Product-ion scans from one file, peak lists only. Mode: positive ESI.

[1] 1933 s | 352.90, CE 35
m/z 335.13: 100
m/z 353.00: 94
m/z 343.88: 90
m/z 274.01: 81
m/z 308.53: 74
m/z 248.08: 71
m/z 262.02: 59
m/z 311.55: 56
m/z 265.98: 51
m/z 309.23: 49

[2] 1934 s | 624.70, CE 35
m/z 615.12: 100
m/z 606.86: 77
m/z 612.27: 62
m/z 616.25: 61
m/z 607.52: 59
m/z 608.42: 52
m/z 581.02: 43
m/z 551.48: 40
m/z 560.09: 32
m/z 505.81: 29

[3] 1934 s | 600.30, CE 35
m/z 559.05: 100
m/z 509.02: 10
m/z 537.87: 9
m/z 467.75: 3
m/z 395.84: 3
m/z 534.55: 1
m/z 590.68: 1
m/z 477.06: 1

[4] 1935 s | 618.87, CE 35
m/z 609.67: 100
m/z 606.99: 88
m/z 601.08: 75
m/z 540.92: 74
m/z 600.14: 72
m/z 575.65: 70
m/z 577.40: 66
m/z 574.54: 60
m/z 550.41: 52
m/z 549.63: 49

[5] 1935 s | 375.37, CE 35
m/z 247.91: 100
m/z 331.05: 86
m/z 356.97: 67
m/z 375.76: 47
m/z 307.13: 43
m/z 331.98: 41
m/z 358.06: 39
m/z 311.15: 36
m/z 248.88: 36
m/z 348.80: 36

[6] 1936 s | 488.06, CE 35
m/z 479.13: 100
m/z 469.96: 79
m/z 353.90: 66
m/z 487.77: 46
m/z 430.91: 36
m/z 361.02: 35
m/z 476.51: 28
m/z 444.12: 27
m/z 477.98: 24
m/z 351.98: 24

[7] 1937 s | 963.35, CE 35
m/z 945.28: 100
m/z 705.58: 78
m/z 801.40: 50
m/z 802.08: 25
m/z 889.45: 20
m/z 792.67: 16
m/z 757.93: 15
m/z 411.29: 15
m/z 706.52: 14
m/z 897.12: 13

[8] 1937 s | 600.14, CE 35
m/z 559.10: 100
m/z 508.81: 10
m/z 537.79: 9
m/z 467.57: 4
m/z 395.81: 3
m/z 485.20: 2
m/z 476.97: 2
m/z 534.30: 1
m/z 557.58: 1
m/z 581.72: 1

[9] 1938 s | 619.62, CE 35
m/z 578.19: 100
m/z 610.93: 30
m/z 601.13: 26
m/z 610.08: 26
m/z 574.92: 24
m/z 607.43: 21
m/z 602.01: 18
m/z 578.91: 18
m/z 550.82: 16
m/z 558.33: 13

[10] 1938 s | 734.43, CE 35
m/z 387.24: 100
m/z 714.35: 78
m/z 258.04: 76
m/z 599.37: 63
m/z 500.25: 53
m/z 716.63: 47
m/z 715.82: 43
m/z 722.42: 42
m/z 670.80: 33
m/z 581.41: 30

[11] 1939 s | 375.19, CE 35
m/z 247.90: 100
m/z 330.54: 69
m/z 374.85: 63
m/z 356.92: 55
m/z 318.84: 49
m/z 331.90: 45
m/z 331.16: 35
m/z 348.24: 34
m/z 306.95: 34
m/z 365.80: 31

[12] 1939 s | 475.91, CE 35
m/z 466.55: 100
m/z 458.14: 67
m/z 475.79: 48
m/z 431.83: 40
m/z 467.35: 38
m/z 457.37: 36
m/z 448.01: 36
m/z 464.05: 36
m/z 403.84: 36
m/z 356.63: 33

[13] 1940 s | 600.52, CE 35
m/z 559.17: 100
m/z 509.11: 9
m/z 537.89: 8
m/z 467.87: 4
m/z 395.92: 3
m/z 534.44: 1
m/z 476.88: 1

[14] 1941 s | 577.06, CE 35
m/z 515.69: 100
m/z 568.27: 35
m/z 452.90: 23
m/z 565.65: 17
m/z 317.30: 13
m/z 516.46: 13
m/z 559.49: 12
m/z 513.32: 9
m/z 518.84: 8
m/z 566.32: 7

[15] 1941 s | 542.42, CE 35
m/z 534.06: 100
m/z 427.64: 93
m/z 525.44: 90
m/z 317.18: 74
m/z 533.06: 63
m/z 204.17: 60
m/z 524.67: 45
m/z 467.88: 30
m/z 477.17: 27
m/z 475.29: 26

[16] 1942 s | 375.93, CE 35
m/z 331.88: 100
m/z 319.64: 67
m/z 331.20: 64
m/z 358.12: 63
m/z 357.18: 49
m/z 375.98: 48
m/z 249.00: 47
m/z 361.35: 39
m/z 315.91: 37
m/z 332.92: 37

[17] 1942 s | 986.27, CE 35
m/z 907.74: 100
m/z 705.53: 70
m/z 968.00: 69
m/z 801.70: 56
m/z 968.65: 36
m/z 851.22: 25
m/z 758.19: 19
m/z 613.27: 17
m/z 526.14: 15
m/z 907.08: 14

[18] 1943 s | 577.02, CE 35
m/z 515.69: 100
m/z 452.88: 26
m/z 568.10: 15
m/z 317.36: 11
m/z 559.48: 7
m/z 506.64: 6
m/z 395.22: 6
m/z 567.25: 6
m/z 558.78: 4
m/z 565.61: 4

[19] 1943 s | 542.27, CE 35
m/z 533.60: 100
m/z 523.82: 90
m/z 532.61: 81
m/z 476.96: 49
m/z 451.84: 44
m/z 524.71: 43
m/z 427.32: 33
m/z 542.20: 27
m/z 204.23: 23
m/z 317.22: 22

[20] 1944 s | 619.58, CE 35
m/z 578.26: 100
m/z 558.70: 56
m/z 601.26: 45
m/z 602.25: 35
m/z 610.76: 27
m/z 607.96: 24
m/z 574.57: 23
m/z 606.98: 22
m/z 609.96: 22
m/z 491.11: 18

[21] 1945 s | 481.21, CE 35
m/z 347.03: 100
m/z 462.99: 51
m/z 420.90: 43
m/z 471.81: 41
m/z 353.68: 36
m/z 406.94: 36
m/z 480.87: 34
m/z 393.38: 30
m/z 346.02: 27
m/z 416.88: 27

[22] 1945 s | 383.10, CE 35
m/z 233.00: 100
m/z 382.88: 75
m/z 354.73: 64
m/z 274.95: 60
m/z 292.83: 54
m/z 277.10: 50
m/z 249.06: 41
m/z 365.12: 38
m/z 338.92: 32
m/z 259.01: 28

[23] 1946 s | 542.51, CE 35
m/z 533.21: 100
m/z 427.31: 74
m/z 524.20: 52
m/z 204.08: 43
m/z 524.90: 39
m/z 317.21: 36
m/z 534.18: 36
m/z 525.50: 30
m/z 485.76: 28
m/z 428.20: 25

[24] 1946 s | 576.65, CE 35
m/z 567.17: 100
m/z 568.07: 56
m/z 558.61: 47
m/z 564.54: 39
m/z 435.52: 32
m/z 512.33: 28
m/z 557.75: 27
m/z 501.96: 24
m/z 532.25: 23
m/z 434.69: 22

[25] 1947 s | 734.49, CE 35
m/z 387.31: 100
m/z 724.68: 78
m/z 714.51: 61
m/z 599.34: 59
m/z 258.14: 57
m/z 716.40: 53
m/z 500.22: 50
m/z 581.31: 42
m/z 671.06: 40
m/z 722.34: 39

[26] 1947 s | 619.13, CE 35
m/z 600.89: 100
m/z 607.02: 76
m/z 609.87: 76
m/z 575.47: 74
m/z 610.52: 74
m/z 558.69: 72
m/z 577.92: 70
m/z 561.25: 50
m/z 549.86: 49
m/z 555.19: 45

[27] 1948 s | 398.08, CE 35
m/z 337.14: 100
m/z 338.17: 61
m/z 380.06: 50
m/z 388.86: 50
m/z 354.97: 47
m/z 353.89: 38
m/z 353.15: 30
m/z 380.78: 22
m/z 230.78: 21
m/z 341.17: 20

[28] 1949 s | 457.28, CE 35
m/z 439.32: 100
m/z 448.08: 79
m/z 329.25: 54
m/z 383.26: 41
m/z 440.37: 29
m/z 306.93: 19
m/z 448.98: 19
m/z 438.68: 18
m/z 341.43: 18
m/z 301.24: 17

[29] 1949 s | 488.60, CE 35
m/z 480.07: 100
m/z 479.20: 95
m/z 354.09: 68
m/z 470.96: 53
m/z 444.10: 45
m/z 470.07: 42
m/z 471.61: 37
m/z 352.10: 37
m/z 444.86: 34
m/z 431.97: 30

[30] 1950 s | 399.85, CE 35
m/z 337.22: 100
m/z 381.99: 65
m/z 355.12: 56
m/z 214.80: 53
m/z 356.05: 47
m/z 329.44: 45
m/z 356.93: 43
m/z 389.84: 41
m/z 390.88: 38
m/z 343.07: 38
